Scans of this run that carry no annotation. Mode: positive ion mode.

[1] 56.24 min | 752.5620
strong (>30%): 117.091 184.073 495.265 551.328
medium (5-30%): 115.076 147.117 157.122 175.133 185.077 233.174 439.203 440.207 496.269 552.332 607.390 647.422 690.414 690.916

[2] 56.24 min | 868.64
strong (>30%): 495.265 551.328
medium (5-30%): 157.122 175.133 206.138 233.174 327.077 383.140 439.203 440.207 496.269 552.330 607.390
weak (<5%): 133.086 147.117 184.073 497.272 647.428

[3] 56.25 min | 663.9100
strong (>30%): 439.203 495.265 496.268
medium (5-30%): 327.077 383.140 440.206 497.272 551.328 552.331
weak (<5%): 384.144

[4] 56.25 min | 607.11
strong (>30%): 439.203 495.265 496.269
medium (5-30%): 157.122 175.133 233.175 327.077 383.140 384.145 440.206 497.270 551.331

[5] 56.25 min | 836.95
strong (>30%): 685.435 686.438
medium (5-30%): 227.200 255.231 283.263 311.294 327.077 383.140 439.203 495.265 496.269 551.328 552.331 607.391 663.452 687.441 718.381
weak (<5%): 312.297

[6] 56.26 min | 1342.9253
strong (>30%): 327.078 383.140 439.204 495.265 551.330 607.394 663.452
medium (5-30%): 152.061 251.046 328.082 384.144 440.206 496.268 552.329 604.577 608.397 664.454 1325.888

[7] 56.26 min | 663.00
strong (>30%): 439.203 495.265 496.268
medium (5-30%): 383.140 440.206 551.328 552.331
weak (<5%): 327.077

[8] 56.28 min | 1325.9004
strong (>30%): 439.203 495.265
medium (5-30%): 327.078 383.141 440.206 496.270 551.328 552.332 663.450
weak (<5%): 497.270 607.388 664.452

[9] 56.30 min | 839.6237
strong (>30%): 117.091 175.133 227.200 228.204 255.232 283.263 311.294 312.297 495.266
medium (5-30%): 157.122 233.174 256.235 284.266 327.078 439.203 496.268 551.328 552.330

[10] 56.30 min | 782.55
strong (>30%): 439.203 495.265 496.269 551.328
medium (5-30%): 175.133 184.073 327.077 383.141 440.206 497.272 552.332 607.391 608.394 663.453 664.457
weak (<5%): 384.143 553.335

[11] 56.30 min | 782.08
strong (>30%): 116.144 495.265
medium (5-30%): 117.147 184.073 439.203 496.269 551.328
weak (<5%): 117.091 552.331

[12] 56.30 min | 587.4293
strong (>30%): 157.122 175.133 227.200 228.204 233.174
medium (5-30%): 159.138 176.136 327.077 439.204 495.268
weak (<5%): 123.117 133.086 135.117 149.132 184.073 229.207 496.269 527.389

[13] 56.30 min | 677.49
strong (>30%): 455.198 511.260 567.323
medium (5-30%): 175.133 399.135 403.203 439.205 459.265 470.282 495.265 551.330
weak (<5%): 149.096 191.143 363.172 509.245 537.486 549.311 623.388

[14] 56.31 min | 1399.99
strong (>30%): 184.073 439.203 495.265
medium (5-30%): 125.000 185.077 327.077 383.140 440.206 496.269 551.328 552.331 607.389 647.422 734.386
weak (<5%): 497.272 690.416 735.388 1191.667

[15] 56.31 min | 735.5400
strong (>30%): 184.073 495.265
medium (5-30%): 185.077 439.203 496.269 551.328 552.330
weak (<5%): 607.391

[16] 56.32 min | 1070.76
strong (>30%): 495.266 496.269 551.328
medium (5-30%): 327.078 383.140 439.203 440.206 552.332 607.391 608.394 663.453
weak (<5%): 359.028 497.272 553.335 664.456 682.426 689.914

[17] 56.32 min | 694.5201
strong (>30%): 439.203 495.265 496.269
medium (5-30%): 117.091 383.140 440.206 497.272 551.328 552.332
weak (<5%): 115.076 363.171 498.275 511.260 553.335

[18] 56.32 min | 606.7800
strong (>30%): 439.203 495.265 496.269
medium (5-30%): 157.122 175.133 233.174 327.077 383.140 384.144 440.206
weak (<5%): 551.331

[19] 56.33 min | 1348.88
strong (>30%): 496.269 685.435 686.438
medium (5-30%): 439.203 440.206 441.209 446.383 447.387 495.265 497.272 498.274 552.331 553.334 687.441
weak (<5%): 551.328 682.928 683.430 684.613

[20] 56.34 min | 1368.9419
strong (>30%): 439.203 495.265 551.328
medium (5-30%): 184.073 383.140 440.206 496.269 552.331 607.391
weak (<5%): 327.078

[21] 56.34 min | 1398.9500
strong (>30%): 327.077 439.203 495.265 551.328 607.391
medium (5-30%): 328.081 383.140 440.206 496.269 552.331 608.394 663.453 664.455 689.915 690.415 690.916 734.386 735.387

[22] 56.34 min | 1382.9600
strong (>30%): 439.203 495.265
medium (5-30%): 147.117 184.073 383.140 440.206 496.269 551.328 552.332 607.390 647.422 682.426 682.928
weak (<5%): 683.430 689.913 690.414 1190.664 1191.664

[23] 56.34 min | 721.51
strong (>30%): 495.265 551.328
medium (5-30%): 439.203 496.268 607.391
weak (<5%): 552.331

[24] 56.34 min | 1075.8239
strong (>30%): 439.203 495.265 496.268
medium (5-30%): 383.140 440.206 551.328
weak (<5%): 327.077 384.143 497.271 552.331

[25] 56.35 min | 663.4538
strong (>30%): 383.140 439.203 440.206 495.265 496.269
medium (5-30%): 57.071 327.077 384.143
weak (<5%): 497.274

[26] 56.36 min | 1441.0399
strong (>30%): 116.144
medium (5-30%): 117.147 184.073 439.203 495.265
weak (<5%): 496.269 551.329

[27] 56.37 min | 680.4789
strong (>30%): 439.203 495.265 496.271
medium (5-30%): 383.139 440.206 551.328
weak (<5%): 552.331

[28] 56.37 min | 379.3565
strong (>30%): 57.071 67.055 69.071 71.086 81.071 83.086 95.086 97.102 109.102 111.117 119.086 121.101 133.101 135.117 147.117 161.132
medium (5-30%): 93.070 107.086

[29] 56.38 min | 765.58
strong (>30%): 184.073 495.265 551.328
medium (5-30%): 175.133 185.077 327.077 383.140 439.203 440.205 496.269 552.332 607.391 608.394 663.453 664.459 719.393
weak (<5%): 647.421 690.416

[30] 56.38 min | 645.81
strong (>30%): 157.122 175.133 233.174
medium (5-30%): 173.133 176.137 227.200 291.217 327.077 383.141 437.305 439.202 441.290 479.229 495.266 496.268 535.296 591.385 607.391

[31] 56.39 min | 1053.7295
strong (>30%): 149.023 495.265
medium (5-30%): 147.117 150.027 167.034 383.141 439.203 440.206 496.269 647.422
weak (<5%): 551.328

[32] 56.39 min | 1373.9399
strong (>30%): 495.266 496.269 551.328
medium (5-30%): 236.149 383.140 439.203 440.206 474.378 497.272 552.331 607.391 647.422
weak (<5%): 460.363 486.378 553.335 608.394 712.606 763.378

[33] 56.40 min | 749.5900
strong (>30%): 184.073 495.265
medium (5-30%): 185.077 439.203 496.269 551.328 552.331 607.391 690.413
weak (<5%): 327.078 663.451 690.915 735.382

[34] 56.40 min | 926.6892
strong (>30%): 495.265 496.269 551.328
medium (5-30%): 157.122 175.133 233.174 285.009 299.061 359.028 383.140 439.202 440.206 552.330 607.390 663.453 685.434 689.914 690.412

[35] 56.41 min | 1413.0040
strong (>30%): 184.073 495.265 551.328
medium (5-30%): 185.077 383.140 439.203 496.269 607.390
weak (<5%): 125.000 147.117 327.077 440.207 552.330 663.455

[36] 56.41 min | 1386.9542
strong (>30%): 439.203 495.265 496.268
medium (5-30%): 383.140 440.206 497.272 551.328 552.331 607.391
weak (<5%): 236.149

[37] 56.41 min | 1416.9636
strong (>30%): 495.265 496.269 551.328
medium (5-30%): 184.073 383.140 439.203 440.206 497.271 552.331 607.391 647.422
weak (<5%): 553.335 608.394

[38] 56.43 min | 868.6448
strong (>30%): 495.265 551.328
medium (5-30%): 157.122 175.133 206.138 233.175 327.077 383.140 439.203 440.208 496.268 552.332 607.392
weak (<5%): 133.086 227.200 497.271 608.394 735.392

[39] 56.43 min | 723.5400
strong (>30%): 495.265 496.268 551.328
medium (5-30%): 439.203 440.206 497.271 552.331 607.391
weak (<5%): 383.141

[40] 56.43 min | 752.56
strong (>30%): 495.265 551.328
medium (5-30%): 115.076 117.091 184.073 439.203 496.268 552.332 607.390
weak (<5%): 147.117 175.133 383.139 440.206

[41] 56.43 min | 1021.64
strong (>30%): 147.117 495.265 496.269 551.328 647.422 682.426 682.928 689.914 690.415 690.916
medium (5-30%): 439.203 552.331 648.425 664.317 683.429 691.417 704.349 720.380

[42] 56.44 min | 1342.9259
strong (>30%): 439.203 495.265
medium (5-30%): 383.140 440.206 496.269 551.328 552.331
weak (<5%): 607.391

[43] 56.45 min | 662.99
strong (>30%): 439.203 495.265 496.269
medium (5-30%): 383.140 440.206 551.328 552.332
weak (<5%): 327.078

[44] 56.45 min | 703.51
strong (>30%): 157.122 175.133 233.174 495.266
medium (5-30%): 168.078 176.136 184.073 227.200 290.284 291.215 292.299 297.257 496.269 551.330 563.503 682.426 682.928 685.434

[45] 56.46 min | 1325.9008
strong (>30%): 439.203 495.265 496.269
medium (5-30%): 383.140 440.206 551.328
weak (<5%): 327.077 497.272 552.332

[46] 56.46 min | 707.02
strong (>30%): 495.265 496.269 551.328
medium (5-30%): 157.122 175.133 184.073 439.203 440.206 552.332 607.390
weak (<5%): 227.200 233.174 327.077 383.139 497.273 553.333 565.516 608.393

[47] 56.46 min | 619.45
strong (>30%): 157.122 175.133 233.174
medium (5-30%): 133.086 159.138 163.112 173.117 176.136 219.174 227.200 234.178 251.185 291.215 309.227 327.078 367.267 439.202 495.266

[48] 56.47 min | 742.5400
strong (>30%): 495.265 496.268 551.328 552.331
medium (5-30%): 175.133 184.073 439.202 440.206 497.272 553.334 607.391 608.393 647.421 682.426 682.928 690.415
weak (<5%): 383.140 689.915

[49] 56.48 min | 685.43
strong (>30%): 685.435
medium (5-30%): 446.383 496.269 497.272 498.275 554.338
weak (<5%): 175.133 327.078 440.207 441.208 442.212 447.387 460.404 495.266 499.278 552.333 553.335 610.403

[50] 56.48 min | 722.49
strong (>30%): 495.266 551.328
medium (5-30%): 439.203 440.206 496.268 552.331 607.391
weak (<5%): 383.140

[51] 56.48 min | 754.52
strong (>30%): 495.266 496.268 551.328
medium (5-30%): 439.203 497.271 552.331 553.334 607.391 608.394
weak (<5%): 440.206

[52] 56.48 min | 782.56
strong (>30%): 184.073 495.266 496.269 551.328
medium (5-30%): 175.133 233.174 327.078 383.141 439.203 440.206 497.273 552.331 553.338 607.390 608.396 663.453
weak (<5%): 664.458 685.435

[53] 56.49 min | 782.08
strong (>30%): 495.265 496.268 551.328
medium (5-30%): 175.133 184.073 327.077 383.139 439.203 440.205 497.271 552.332 607.391 663.452
weak (<5%): 553.339 608.396 664.456

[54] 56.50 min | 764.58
strong (>30%): 184.073 495.265
medium (5-30%): 175.133 185.077 327.076 439.203 440.205 496.268 551.328 552.332 607.391 647.422 686.439 689.916 690.420 718.391 719.393 762.376

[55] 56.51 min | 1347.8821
strong (>30%): 440.206 495.265 496.268 497.271 685.434 686.438
medium (5-30%): 383.140 384.143 439.203 441.209 446.383 498.274 551.328 552.331 553.334
weak (<5%): 554.338 608.394 687.441

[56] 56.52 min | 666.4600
strong (>30%): 440.206 495.266 496.269
medium (5-30%): 383.140 384.143 439.203 441.209 497.272 551.329 552.331
weak (<5%): 327.078 498.274 553.335

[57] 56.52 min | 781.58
strong (>30%): 495.265 496.269 551.329
medium (5-30%): 175.133 184.073 233.174 327.077 383.142 439.203 440.205 497.272 552.332 607.391 608.393 663.451 664.456
weak (<5%): 553.333

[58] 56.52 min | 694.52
strong (>30%): 495.265 496.269 551.328
medium (5-30%): 157.122 175.133 184.073 233.174 383.139 439.203 440.205 497.271 551.503 552.332 607.390
weak (<5%): 458.383 553.336 608.396 647.426

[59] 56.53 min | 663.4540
strong (>30%): 383.140 439.203 440.206 495.265 496.269
medium (5-30%): 57.071 327.077 384.144
weak (<5%): 441.208 497.271

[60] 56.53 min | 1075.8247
strong (>30%): 439.203 495.265 496.269
medium (5-30%): 383.140 440.206 497.272 551.328 552.332
weak (<5%): 91.058 285.009 327.077 384.143 685.434

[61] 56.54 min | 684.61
strong (>30%): 496.269 497.272 553.335
medium (5-30%): 439.203 440.207 441.209 446.384 447.388 460.401 495.265 498.275 552.332 554.338 609.397 684.613
weak (<5%): 175.132 432.366 551.330

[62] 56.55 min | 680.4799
strong (>30%): 439.203 495.265 496.269
medium (5-30%): 57.071 383.140 440.206 497.272 551.328
weak (<5%): 59.050 384.143 552.331

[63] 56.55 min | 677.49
strong (>30%): 191.143 233.175 495.266 511.261 551.329
medium (5-30%): 291.217 309.227 327.078 367.268 439.203 455.199 496.271 563.374 567.321 607.393 621.420 663.452 664.456

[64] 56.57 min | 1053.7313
strong (>30%): 149.023 495.265
medium (5-30%): 147.117 150.027 167.034 383.140 439.203 440.206 496.269
weak (<5%): 551.329 647.422

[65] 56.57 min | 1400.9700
strong (>30%): 439.203 495.266 551.328
medium (5-30%): 184.073 383.140 440.206 496.269 552.332 607.391
weak (<5%): 497.272

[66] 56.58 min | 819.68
strong (>30%): 255.232 309.278
medium (5-30%): 256.235 310.282 495.266 685.435
weak (<5%): 175.133 227.201 311.290 439.202 496.269 551.328

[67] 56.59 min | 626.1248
strong (>30%): 175.133 227.200
medium (5-30%): 149.023 157.122 233.174 291.215 456.202 495.264 499.334 512.264 513.348 514.351 569.409
weak (<5%): 159.138 277.215 285.009 432.277 457.285

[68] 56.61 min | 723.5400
strong (>30%): 495.266 496.269 551.328
medium (5-30%): 439.203 440.206 497.271 552.331 607.391
weak (<5%): 383.140

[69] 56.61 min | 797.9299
strong (>30%): 495.266 496.269 551.328
medium (5-30%): 175.133 184.073 233.174 439.203 440.206 497.272 552.332 607.391 608.394 795.532
weak (<5%): 227.200 368.388 383.141 553.334 685.437

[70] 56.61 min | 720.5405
strong (>30%): 495.265 551.328
medium (5-30%): 184.073 290.284 439.203 496.268 552.331 607.391
weak (<5%): 162.112 175.133 278.284 703.635

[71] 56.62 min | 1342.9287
strong (>30%): 439.203 495.265
medium (5-30%): 383.140 440.206 496.268 551.328 552.332 607.390

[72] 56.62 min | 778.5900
strong (>30%): 184.073 495.265 496.268 551.328
medium (5-30%): 175.133 233.174 255.231 256.235 283.263 284.266 327.078 368.387 383.140 439.202 552.330 607.392 685.434 686.441

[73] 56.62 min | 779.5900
strong (>30%): 495.265 551.328
medium (5-30%): 175.133 184.073 233.175 368.388 439.203 496.268 552.332 607.391
weak (<5%): 283.262 327.077 383.139 440.206 497.271 685.432 686.438 689.914

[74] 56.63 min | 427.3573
strong (>30%): 57.034 57.071 59.050 69.071 71.086 75.045 81.070 83.086 85.102 95.086 97.102 109.102 147.117
medium (5-30%): 107.086 121.101 123.117 135.117 368.389

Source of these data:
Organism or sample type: Theonella swinhoei
Mass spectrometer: Q Exactive
Preparation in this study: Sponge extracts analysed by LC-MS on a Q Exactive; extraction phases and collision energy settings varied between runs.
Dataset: Theonella swinhoei (white chemotype)
